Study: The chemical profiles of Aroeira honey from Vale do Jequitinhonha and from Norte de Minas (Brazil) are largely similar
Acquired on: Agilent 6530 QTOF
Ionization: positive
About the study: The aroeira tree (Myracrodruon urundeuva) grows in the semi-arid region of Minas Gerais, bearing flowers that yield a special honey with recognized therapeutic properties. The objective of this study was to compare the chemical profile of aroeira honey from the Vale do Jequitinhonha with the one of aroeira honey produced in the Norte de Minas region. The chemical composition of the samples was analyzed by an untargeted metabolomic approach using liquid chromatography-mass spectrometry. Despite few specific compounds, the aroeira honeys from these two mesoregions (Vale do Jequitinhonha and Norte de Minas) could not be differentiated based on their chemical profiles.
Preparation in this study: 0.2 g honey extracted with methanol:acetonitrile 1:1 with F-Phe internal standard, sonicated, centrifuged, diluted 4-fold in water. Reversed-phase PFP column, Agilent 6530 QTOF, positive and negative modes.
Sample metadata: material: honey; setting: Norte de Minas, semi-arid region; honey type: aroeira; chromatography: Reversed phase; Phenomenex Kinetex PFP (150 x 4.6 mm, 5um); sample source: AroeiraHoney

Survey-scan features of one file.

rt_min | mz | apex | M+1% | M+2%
9.35 | 349.100 | 1.5e3 | - | -
9.35 | 300.994 | 1.2e3 | - | -
9.35 | 243.940 | 9.9e2 | - | -
9.35 | 255.268 | 9.6e2 | - | -
9.36 | 382.147 | 1.4e3 | - | -
9.36 | 483.146 | 1.4e3 | - | -
9.36 | 111.045 | 1.2e3 | - | -
9.36 | 147.983 | 1.1e3 | - | -
9.36 | 137.058 | 1.1e3 | - | -
9.36 | 137.098 | 9.9e2 | - | -
9.36 | 317.117 | 9.5e2 | - | -
9.37 | 286.202 | 3.0e3 | 29 | -
9.37 | 305.157 | 1.4e3 | - | -
9.37 | 207.031 | 1.1e3 | - | -
9.37 | 264.125 | 9.3e2 | - | -
9.37 | 167.066 | 9.1e2 | - | -
9.38 | 218.998 | 3.5e3 | 17 | -
9.38 | 107.050 | 2.7e3 | - | -
9.38 | 191.002 | 2.7e3 | - | -
9.38 | 249.026 | 2.1e3 | - | -
9.38 | 251.017 | 1.9e3 | - | -
9.38 | 263.127 | 1.8e3 | - | -
9.38 | 351.100 | 1.7e3 | - | -
9.38 | 360.131 | 1.3e3 | - | -
9.38 | 365.108 | 1.2e3 | - | -
9.38 | 275.995 | 1.1e3 | - | -
9.38 | 121.103 | 9.6e2 | - | -
9.39 | 194.975 | 3.2e3 | - | -
9.39 | 379.102 | 2.5e3 | - | -
9.39 | 359.133 | 2.4e3 | 39 | -
9.39 | 204.011 | 1.7e3 | - | -
9.39 | 399.126 | 1.6e3 | 43 | -
9.39 | 399.045 | 1.4e3 | - | -
9.39 | 123.045 | 1.3e3 | - | -
9.39 | 450.234 | 1.1e3 | - | -
9.39 | 245.078 | 1.0e3 | - | -
9.39 | 351.135 | 9.4e2 | - | -
9.40 | 105.043 | 1.3e3 | - | -
9.40 | 309.124 | 1.3e3 | - | -
9.40 | 153.030 | 1.2e3 | - | -
9.40 | 316.975 | 1.2e3 | - | -
9.40 | 371.166 | 1.1e3 | - | -
9.40 | 223.061 | 9.3e2 | - | -
9.40 | 265.002 | 2.8e3 | - | -
9.40 | 304.193 | 2.0e3 | - | -
9.40 | 139.076 | 1.6e3 | - | -
9.40 | 128.950 | 1.4e3 | - | -
9.40 | 313.122 | 1.2e3 | - | -
9.40 | 229.133 | 9.8e2 | - | -
9.40 | 151.077 | 9.6e2 | - | -
9.40 | 114.066 | 9.4e2 | - | -
9.40 | 153.139 | 9.3e2 | - | -
9.41 | 371.228 | 3.0e3 | 25 | -
9.41 | 229.099 | 1.2e3 | - | -
9.42 | 373.184 | 1.9e3 | 33 | -
9.42 | 186.150 | 1.3e3 | - | -
9.42 | 201.124 | 1.3e3 | - | -
9.42 | 116.932 | 1.3e3 | - | -
9.42 | 207.035 | 1.1e3 | - | -
9.42 | 289.122 | 1.1e3 | - | -
9.42 | 259.114 | 1.0e3 | - | -
9.43 | 149.060 | 2.1e3 | - | -
9.43 | 388.254 | 1.6e3 | - | -
9.43 | 110.071 | 1.5e3 | - | -
9.43 | 257.132 | 1.0e3 | - | -
9.44 | 216.981 | 1.2e3 | - | -
9.44 | 167.032 | 1.0e3 | - | -
9.45 | 122.969 | 1.2e3 | - | -
9.45 | 345.150 | 1.2e3 | - | -
9.45 | 216.124 | 1.0e3 | - | -
9.45 | 124.039 | 1.0e3 | - | -
9.45 | 267.062 | 1.7e3 | - | -
9.45 | 279.159 | 1.7e3 | - | -
9.45 | 340.139 | 1.6e3 | - | -
9.45 | 217.041 | 9.7e2 | - | -
9.46 | 216.128 | 1.3e3 | - | -
9.46 | 217.036 | 1.2e3 | - | -
9.46 | 283.175 | 1.2e3 | - | -
9.47 | 261.130 | 1.7e3 | - | -
9.47 | 152.982 | 1.3e3 | - | -
9.47 | 176.070 | 1.0e3 | - | -
9.48 | 269.130 | 2.1e3 | - | -
9.48 | 185.108 | 2.0e3 | - | -
9.48 | 349.103 | 1.7e3 | - | -
9.48 | 313.175 | 1.3e3 | - | -
9.48 | 197.013 | 1.2e3 | - | -
9.48 | 223.066 | 9.9e2 | - | -
9.48 | 363.117 | 9.5e2 | - | -
9.49 | 943.993 | 2.3e3 | - | -
9.49 | 100.957 | 2.0e3 | - | -
9.49 | 166.086 | 1.3e3 | - | -
9.49 | 245.138 | 1.0e3 | - | -
9.50 | 289.126 | 1.3e3 | - | -
9.50 | 209.117 | 1.2e3 | - | -
9.50 | 109.074 | 1.1e3 | - | -
9.50 | 109.101 | 1.3e3 | - | -
9.50 | 158.061 | 1.1e3 | - | -
9.51 | 407.190 | 2.3e3 | 26 | -
9.51 | 188.071 | 2.1e3 | - | -
9.51 | 148.039 | 1.2e3 | - | -
9.51 | 307.085 | 1.1e3 | - | -
9.51 | 201.125 | 1.0e3 | - | -
9.51 | 311.113 | 1.0e3 | - | -
9.51 | 120.055 | 1.0e3 | - | -
9.51 | 250.143 | 9.9e2 | - | -
9.51 | 429.240 | 9.5e2 | - | -
9.52 | 158.154 | 1.8e3 | - | -
9.52 | 173.096 | 1.1e3 | - | -
9.53 | 121.030 | 3.7e3 | - | -
9.53 | 273.182 | 2.1e3 | - | -
9.53 | 261.044 | 1.4e3 | - | -
9.53 | 136.114 | 1.1e3 | - | -
9.54 | 297.240 | 3.5e3 | 22 | -
9.54 | 315.157 | 3.3e3 | - | -
9.54 | 161.061 | 2.6e3 | - | -
9.54 | 274.118 | 2.2e3 | - | -
9.54 | 414.270 | 1.7e3 | - | -
9.54 | 579.294 | 1.2e3 | - | -
9.54 | 105.034 | 1.1e3 | - | -
9.54 | 234.149 | 1.1e3 | - | -
9.54 | 273.220 | 1.0e3 | - | -
9.54 | 371.316 | 9.1e2 | - | -
9.55 | 329.172 | 3.6e3 | - | -
9.55 | 255.267 | 1.4e3 | - | -
9.55 | 321.097 | 1.4e3 | - | -
9.55 | 124.039 | 1.2e3 | - | -
9.55 | 245.079 | 1.2e3 | - | -
9.55 | 133.103 | 1.1e3 | - | -
9.55 | 330.180 | 9.8e2 | - | -
9.55 | 150.113 | 9.8e2 | - | -
9.55 | 271.263 | 9.4e2 | - | -
9.56 | 347.129 | 2.5e3 | - | -
9.56 | 439.159 | 1.5e3 | - | -
9.56 | 217.106 | 1.5e3 | - | -
9.56 | 135.083 | 1.3e3 | - | -
9.56 | 273.223 | 1.3e3 | - | -
9.56 | 337.090 | 1.1e3 | - | -
9.56 | 167.034 | 1.1e3 | - | -
9.56 | 271.205 | 1.1e3 | - | -
9.56 | 325.270 | 1.0e3 | - | -
9.56 | 165.128 | 9.2e2 | - | -
9.56 | 152.071 | 2.4e3 | - | -
9.57 | 321.094 | 1.4e3 | - | -
9.57 | 128.143 | 1.2e3 | - | -
9.57 | 162.060 | 1.0e3 | - | -
9.57 | 172.041 | 9.8e2 | - | -
9.58 | 371.168 | 2.9e3 | 26 | -
9.58 | 473.193 | 1.8e3 | - | -
9.58 | 116.051 | 1.4e3 | - | -
9.58 | 335.101 | 1.3e3 | - | -
9.58 | 349.183 | 1.1e3 | - | -
9.58 | 305.155 | 9.9e2 | - | -
9.59 | 279.155 | 1.4e3 | - | -
9.59 | 421.167 | 1.3e3 | - | -
9.59 | 153.138 | 1.2e3 | - | -
9.60 | 123.081 | 2.3e3 | - | -
9.60 | 265.025 | 1.4e3 | - | -
9.60 | 389.177 | 1.0e3 | - | -
9.60 | 170.994 | 9.4e2 | - | -
9.61 | 313.121 | 9.4e2 | - | -
9.61 | 166.960 | 9.4e2 | - | -
9.61 | 457.198 | 3.4e3 | 48 | -
9.61 | 159.091 | 1.5e3 | - | -
9.61 | 110.072 | 1.2e3 | - | -
9.62 | 260.093 | 2.3e3 | - | -
9.62 | 120.908 | 1.0e3 | - | -
9.62 | 394.137 | 1.0e3 | 43 | -
9.63 | 146.060 | 3.7e3 | - | -
9.63 | 319.173 | 3.5e3 | - | -
9.63 | 273.093 | 1.9e3 | - | -
9.63 | 121.097 | 1.1e3 | - | -
9.64 | 381.145 | 3.3e3 | - | -
9.64 | 173.106 | 1.6e3 | - | -
9.64 | 409.183 | 1.4e3 | - | -
9.64 | 209.079 | 1.2e3 | - | -
9.64 | 132.102 | 9.8e2 | - | -
9.64 | 117.072 | 9.4e2 | - | -
9.64 | 128.051 | 9.1e2 | - | -
9.65 | 345.155 | 1.2e3 | - | -
9.65 | 277.179 | 1.1e3 | - | -
9.66 | 158.097 | 1.5e3 | - | -
9.66 | 121.101 | 1.2e3 | - | -
9.66 | 214.180 | 1.0e3 | - | -
9.66 | 311.112 | 1.0e3 | - | -
9.66 | 105.035 | 9.4e2 | - | -
9.66 | 216.125 | 9.1e2 | - | -
9.67 | 276.181 | 1.3e3 | - | -
9.67 | 166.089 | 1.2e3 | - | -
9.67 | 126.969 | 1.1e3 | - | -
9.67 | 207.034 | 9.6e2 | - | -
9.68 | 284.112 | 1.8e3 | - | -
9.68 | 162.114 | 1.2e3 | - | -
9.69 | 334.224 | 3.2e3 | 21 | -
9.69 | 122.069 | 1.6e3 | - | -
9.70 | 199.087 | 3.5e3 | - | -
9.70 | 316.147 | 3.3e3 | - | -
9.70 | 155.108 | 2.9e3 | - | -
9.70 | 195.065 | 1.9e3 | - | -
9.70 | 113.060 | 1.4e3 | - | -
9.70 | 263.119 | 9.2e2 | - | -
